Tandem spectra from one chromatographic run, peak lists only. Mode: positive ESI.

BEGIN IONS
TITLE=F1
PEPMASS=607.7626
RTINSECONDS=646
87.047 41
158.962 84
216.919 42
226.951 83
244.165 42
265.956 42
313.202 61
331.184 52
331.213 41
389.248 100
409.269 61
447.295 50
467.308 41
467.808 67
563.367 52
604.418 49
605.411 67
END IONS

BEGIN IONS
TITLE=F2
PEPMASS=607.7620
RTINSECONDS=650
90.978 51
158.965 41
186.124 47
216.922 37
226.951 36
380.749 34
389.256 86
438.291 55
447.296 54
563.376 46
604.416 100
605.395 58
END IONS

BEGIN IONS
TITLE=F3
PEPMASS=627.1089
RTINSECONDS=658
90.977 66
158.965 100
216.922 88
218.921 34
226.952 85
273.185 27
389.251 42
409.266 49
409.772 27
438.292 36
447.295 62
467.302 32
496.328 35
505.333 43
563.383 40
621.416 39
624.038 68
625.421 31
END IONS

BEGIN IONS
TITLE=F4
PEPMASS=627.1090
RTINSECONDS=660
90.978 20
117.094 28
158.965 54
163.000 17
175.134 36
216.923 49
226.951 100
371.248 15
389.256 49
409.267 44
447.288 50
467.309 32
496.335 17
505.335 39
525.348 20
563.378 42
621.418 22
624.034 41
END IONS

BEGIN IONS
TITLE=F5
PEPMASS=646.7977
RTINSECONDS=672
117.090 55
158.964 81
226.951 83
308.901 46
371.243 47
380.246 45
389.258 48
409.771 62
438.792 75
447.289 100
496.338 69
496.825 63
505.344 90
525.359 50
563.375 63
621.414 60
END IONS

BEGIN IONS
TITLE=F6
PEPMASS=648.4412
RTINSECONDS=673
90.980 2
117.093 2
158.966 5
226.949 4
242.925 2
313.199 3
351.227 3
389.250 4
409.774 3
438.289 3
447.300 4
467.312 4
467.808 2
505.337 3
563.377 5
621.426 3
646.429 3
648.444 100
END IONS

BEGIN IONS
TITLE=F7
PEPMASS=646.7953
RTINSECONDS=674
117.092 47
175.134 43
218.916 33
226.951 100
244.170 31
313.198 30
389.247 74
409.268 30
409.776 40
438.289 40
447.293 84
467.314 28
467.813 45
505.330 51
525.350 28
525.867 27
563.373 61
621.413 86
END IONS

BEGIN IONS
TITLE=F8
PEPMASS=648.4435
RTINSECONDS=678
117.091 3
158.967 3
226.950 5
331.210 3
380.249 3
380.747 3
389.249 4
438.286 4
447.287 3
496.327 2
496.837 2
505.338 4
563.371 6
564.382 2
621.419 5
646.430 3
646.929 2
648.443 100
END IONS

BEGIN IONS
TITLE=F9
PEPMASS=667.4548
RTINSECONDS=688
87.047 10
90.978 12
117.092 7
158.964 24
186.126 4
226.953 38
351.226 7
352.840 4
371.236 5
389.257 5
409.267 6
438.285 5
447.300 7
505.335 6
646.413 5
648.123 5
648.447 5
667.452 100
END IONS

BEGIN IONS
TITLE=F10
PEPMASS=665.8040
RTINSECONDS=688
87.047 9
90.976 14
117.091 13
158.965 52
175.132 8
226.951 100
380.244 12
389.248 9
409.264 11
438.295 8
447.286 9
663.429 19
END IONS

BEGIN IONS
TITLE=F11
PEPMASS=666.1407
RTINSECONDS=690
87.045 23
90.978 23
117.092 17
158.965 94
163.003 14
186.125 11
200.120 11
226.951 100
255.155 11
265.966 11
389.243 17
438.282 21
447.292 20
505.334 19
554.384 12
563.385 22
621.411 17
622.425 12
END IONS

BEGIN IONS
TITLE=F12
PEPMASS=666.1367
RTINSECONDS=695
90.978 30
117.091 31
158.964 79
175.134 19
226.952 100
233.176 29
380.244 44
409.266 39
438.286 35
438.789 29
447.293 43
467.311 34
495.275 20
496.332 22
505.339 39
563.386 36
621.425 33
663.427 33
END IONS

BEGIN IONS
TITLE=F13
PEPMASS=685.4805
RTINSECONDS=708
145.088 20
158.966 33
226.952 100
371.246 23
380.243 41
389.257 25
409.269 45
438.290 30
447.299 32
467.312 22
496.333 23
525.355 30
554.877 21
563.372 27
621.410 30
670.778 24
671.115 21
679.464 33
END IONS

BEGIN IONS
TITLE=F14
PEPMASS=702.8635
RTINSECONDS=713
90.977 7
158.964 28
162.996 4
226.952 100
227.955 5
362.926 9
430.912 5
END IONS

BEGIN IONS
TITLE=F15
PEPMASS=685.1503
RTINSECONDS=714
117.092 51
157.105 39
158.964 35
175.134 42
226.953 69
389.251 43
409.271 100
409.766 45
438.788 39
447.292 89
467.312 84
496.327 49
496.832 36
505.339 49
525.356 37
563.370 46
621.420 57
679.462 69
END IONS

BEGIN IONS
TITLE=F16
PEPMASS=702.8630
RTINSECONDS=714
90.977 6
158.964 26
226.951 100
227.955 5
294.943 4
362.926 10
430.913 5
END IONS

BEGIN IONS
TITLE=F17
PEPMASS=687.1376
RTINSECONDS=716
175.133 3
226.952 4
380.246 5
389.251 4
409.274 5
438.295 3
438.785 3
447.293 4
467.307 4
496.329 3
496.833 3
505.331 4
563.376 2
621.420 3
679.457 4
680.469 2
685.438 2
687.137 100
END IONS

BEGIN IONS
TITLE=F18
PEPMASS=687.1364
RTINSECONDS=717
117.090 4
158.965 3
175.133 4
226.953 3
313.199 3
371.241 3
380.247 4
389.250 5
409.269 4
447.294 6
467.310 5
496.328 4
505.332 5
525.854 3
563.382 3
621.421 4
679.454 4
687.138 100
END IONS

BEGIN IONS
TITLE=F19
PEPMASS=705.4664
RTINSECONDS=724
87.044 11
90.979 12
158.966 24
203.126 6
226.951 100
294.939 5
362.929 5
394.251 6
686.795 12
687.136 18
687.424 4
687.470 7
690.124 5
705.466 71
END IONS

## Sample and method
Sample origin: Mus musculus
MS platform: maXis
Preparation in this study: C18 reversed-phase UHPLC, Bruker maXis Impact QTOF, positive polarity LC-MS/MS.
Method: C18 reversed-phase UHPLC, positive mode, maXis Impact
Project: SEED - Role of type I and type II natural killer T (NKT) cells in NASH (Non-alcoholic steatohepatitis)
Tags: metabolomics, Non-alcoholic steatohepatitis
